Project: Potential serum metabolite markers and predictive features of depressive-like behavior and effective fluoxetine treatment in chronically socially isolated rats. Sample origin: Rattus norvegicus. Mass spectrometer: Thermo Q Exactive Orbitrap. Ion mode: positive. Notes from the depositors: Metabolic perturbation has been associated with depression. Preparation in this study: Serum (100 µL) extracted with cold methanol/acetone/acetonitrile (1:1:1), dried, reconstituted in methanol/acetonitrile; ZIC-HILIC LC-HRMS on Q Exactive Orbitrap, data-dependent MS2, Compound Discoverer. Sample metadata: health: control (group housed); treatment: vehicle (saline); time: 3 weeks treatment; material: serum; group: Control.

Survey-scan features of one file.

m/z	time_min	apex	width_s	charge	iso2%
256.109	5.59	6.7e4	27	-	-
503.128	5.59	6.5e4	13	-	-
482.419	5.59	6.2e4	13	-	-
809.267	5.59	5.1e4	13	-	-
257.113	5.59	5.1e4	50	-	-
223.988	5.59	4.5e4	47	-	-
607.252	5.59	4.1e4	17	-	-
258.206	5.59	3.3e4	20	-	-
425.221	5.59	2.9e4	17	-	-
544.310	5.59	2.6e4	13	-	-
628.536	5.59	2.3e4	60	-	-
126.034	5.59	1.8e4	37	-	-
242.011	5.64	1.1e6	20	1	4
162.055	5.64	4.3e5	20	1	-
454.388	5.64	2.6e5	17	1	-
456.404	5.64	1.9e5	13	-	-
342.263	5.64	1.8e5	13	1	-
64.016	5.64	1.7e5	13	-	-
450.357	5.64	1.4e5	20	1	-
250.037	5.64	9.9e4	17	-	-
222.185	5.64	7.7e4	13	-	-
240.195	5.64	6.6e4	13	-	-
280.048	5.64	4.8e4	17	-	-
498.323	5.64	4.7e4	23	-	-
126.022	5.64	4.5e4	17	-	-
416.109	5.64	4.5e4	20	-	-
320.035	5.64	4.4e4	17	-	-
263.087	5.64	3.3e4	17	-	-
226.180	5.64	3.3e4	20	-	-
182.048	5.64	2.8e4	13	-	-
263.993	5.64	2.8e4	17	-	-
111.092	5.70	4.3e5	17	-	-
233.113	5.70	2.8e5	24	1	-
442.388	5.70	9.2e4	17	-	-
446.325	5.70	5.4e4	13	-	-
538.279	5.70	3.7e4	23	-	-
187.086	5.75	7.9e5	13	1	-
123.091	5.75	4.3e5	20	-	-
147.063	5.75	4.0e5	13	-	-
452.373	5.75	2.7e5	17	1	-
164.084	5.75	1.3e5	13	-	-
152.107	5.75	7.5e4	27	-	-
440.372	5.75	6.2e4	13	-	-
663.332	5.75	3.5e4	13	-	-
191.077	5.81	9.8e5	13	1	-
210.076	5.81	7.6e5	17	1	-
88.039	5.81	7.0e5	66	1	-
414.357	5.81	6.6e5	13	1	-
533.324	5.81	5.8e5	17	1	-
213.059	5.81	3.9e5	13	-	-
200.164	5.81	2.9e5	37	1	-
328.159	5.81	1.9e5	13	-	-
208.096	5.81	1.9e5	17	-	-
310.129	5.81	1.8e5	23	1	-
350.120	5.81	1.7e5	17	-	-
148.071	5.81	1.6e5	13	-	-
480.277	5.81	1.3e5	20	-	-
516.298	5.81	1.1e5	20	1	-
131.045	5.81	9.0e4	13	-	-
333.115	5.81	8.6e4	13	-	-
85.027	5.81	8.4e4	13	-	-
809.444	5.81	7.2e4	17	-	-
137.096	5.81	6.3e4	10	-	-
498.287	5.81	5.9e4	20	-	-
445.287	5.81	5.6e4	17	-	-
378.175	5.81	5.6e4	27	-	-
121.084	5.81	5.2e4	23	-	-
248.149	5.81	4.2e4	13	-	-
85.025	5.81	3.1e4	20	-	-
196.133	5.81	2.5e4	50	-	-
338.165	5.87	7.6e5	17	1	-
412.341	5.87	2.0e5	17	-	-
422.325	5.87	1.8e5	17	1	-
127.050	5.87	1.8e5	17	-	-
372.185	5.87	1.5e5	13	-	-
162.091	5.87	8.8e4	17	-	-
129.104	5.87	6.3e4	20	-	-
289.089	5.87	4.9e4	27	-	-
284.133	5.87	4.0e4	27	-	-
348.310	5.87	3.8e4	17	-	-
102.066	5.92	7.5e5	40	-	-
396.310	5.92	3.9e5	17	1	-
64.016	5.92	3.0e5	17	-	-
83.055	5.92	9.4e4	30	-	-
83.080	5.92	5.9e4	57	-	-
384.310	5.92	5.8e4	20	-	-
166.122	5.92	5.3e4	20	-	-
145.979	5.92	2.6e4	40	-	-
147.091	5.98	1.6e6	13	1	-
531.309	5.98	9.8e5	13	1	-
181.079	5.98	7.4e5	13	-	-
514.282	5.98	6.3e5	13	1	-
386.325	5.98	5.3e5	13	1	-
63.274	5.98	4.9e5	13	-	-
505.193	5.98	4.9e5	13	-	-
118.065	5.98	3.0e5	30	1	-
102.128	5.98	2.9e5	56	-	-
132.068	5.98	2.9e5	13	-	-
122.096	5.98	2.4e5	27	-	-
83.056	5.98	2.4e5	47	-	-
164.052	5.98	2.2e5	13	-	-
394.294	5.98	1.9e5	17	1	-
235.089	5.98	1.8e5	23	-	-
171.091	5.98	1.7e5	13	-	-
165.047	5.98	1.3e5	17	-	-
137.046	5.98	1.1e5	13	-	-
455.267	5.98	1.1e5	13	-	-
130.065	5.98	1.0e5	17	-	-
496.272	5.98	9.5e4	13	-	-
478.261	5.98	7.4e4	13	-	-
180.070	5.98	7.0e4	13	-	-
103.054	5.98	6.5e4	10	-	-
105.069	5.98	5.2e4	17	-	-
121.087	5.98	4.5e4	13	-	-
226.011	5.98	3.4e4	33	-	-
101.072	5.98	3.1e4	40	-	-
158.154	5.98	2.8e4	30	-	-
96.057	5.98	2.8e4	30	-	-
370.294	6.03	1.2e6	17	1	-
190.049	6.03	8.1e5	17	1	-
271.092	6.03	5.4e5	17	-	-
492.185	6.03	4.1e5	10	-	-
416.212	6.03	1.7e5	17	-	-
154.122	6.03	1.3e5	13	-	-
807.429	6.03	7.8e4	13	1	-
83.040	6.03	6.4e4	30	-	-
219.174	6.09	6.5e5	13	-	-
368.278	6.09	5.7e5	13	1	-
130.050	6.09	4.6e5	20	-	-
184.060	6.09	2.5e5	20	-	-
118.122	6.09	1.8e5	20	-	-
202.071	6.09	8.6e4	13	-	-
185.071	6.09	8.5e4	20	-	-
472.183	6.09	7.2e4	20	-	-
146.117	6.09	4.1e4	37	-	-
168.138	6.09	3.9e4	23	-	-
301.171	6.14	1.4e6	16	1	-
276.143	6.14	1.1e6	16	1	-
316.136	6.14	6.6e5	16	1	-
174.112	6.14	6.4e5	16	1	-
128.107	6.14	5.1e5	16	-	-
358.294	6.14	4.1e5	13	-	-
303.070	6.14	3.8e5	20	1	-
458.168	6.14	3.0e5	39	1	29
258.133	6.14	2.8e5	16	-	-
230.138	6.14	1.6e5	16	-	-
427.116	6.14	1.4e5	23	-	-
356.278	6.14	1.4e5	13	-	-
325.052	6.14	1.2e5	16	-	-
73.537	6.14	9.1e4	20	-	-
248.149	6.14	7.8e4	10	-	-
512.243	6.14	7.0e4	13	-	-
156.065	6.14	6.8e4	13	-	-
167.118	6.14	6.0e4	16	-	-
124.075	6.14	5.9e4	20	-	-
155.081	6.14	4.4e4	17	-	-
181.129	6.14	3.4e4	17	-	-
102.066	6.20	7.3e5	17	-	-
342.263	6.20	6.2e5	13	-	-
460.237	6.20	1.8e5	17	-	-
365.191	6.20	1.6e5	13	-	-
323.152	6.20	8.2e4	20	-	-
742.534	6.20	5.7e4	23	-	-
238.074	6.20	5.2e4	27	-	-
290.268	6.20	5.1e4	13	-	-
228.159	6.20	4.7e4	23	-	-
294.226	6.20	2.8e4	20	-	-
257.112	6.20	2.4e4	17	-	-
104.107	6.25	1.4e6	20	-	-
176.128	6.25	7.1e5	17	-	-
74.096	6.25	6.5e5	107	1	-
235.107	6.25	5.2e5	13	-	-
150.091	6.25	4.4e5	20	-	-
116.070	6.25	4.2e5	132	-	-
108.068	6.25	4.0e5	215	-	-
113.107	6.25	3.6e5	17	-	-
64.016	6.25	2.8e5	23	-	-
234.067	6.25	2.1e5	17	-	-
174.148	6.25	2.0e5	17	-	-
168.102	6.25	1.7e5	17	-	-
195.122	6.25	1.6e5	176	-	-
168.057	6.25	9.9e4	13	-	-
330.263	6.25	8.6e4	13	-	-
533.225	6.25	6.5e4	13	-	-
220.081	6.25	4.9e4	37	-	-
245.063	6.25	4.8e4	17	-	-
212.149	6.25	4.8e4	57	-	-
79.990	6.25	4.2e4	30	-	-
154.086	6.25	3.9e4	23	-	-
157.064	6.25	3.8e4	23	-	-
251.185	6.25	3.2e4	60	-	-
98.096	6.25	3.2e4	23	-	-
124.058	6.25	2.7e4	27	-	-
137.987	6.25	2.1e4	23	-	-
269.095	6.31	6.6e5	17	1	-
156.138	6.31	5.0e5	13	-	-
258.205	6.31	1.8e5	17	-	-
368.154	6.31	1.4e5	13	-	-
373.109	6.31	1.2e5	10	-	-
185.059	6.31	1.0e5	13	-	-
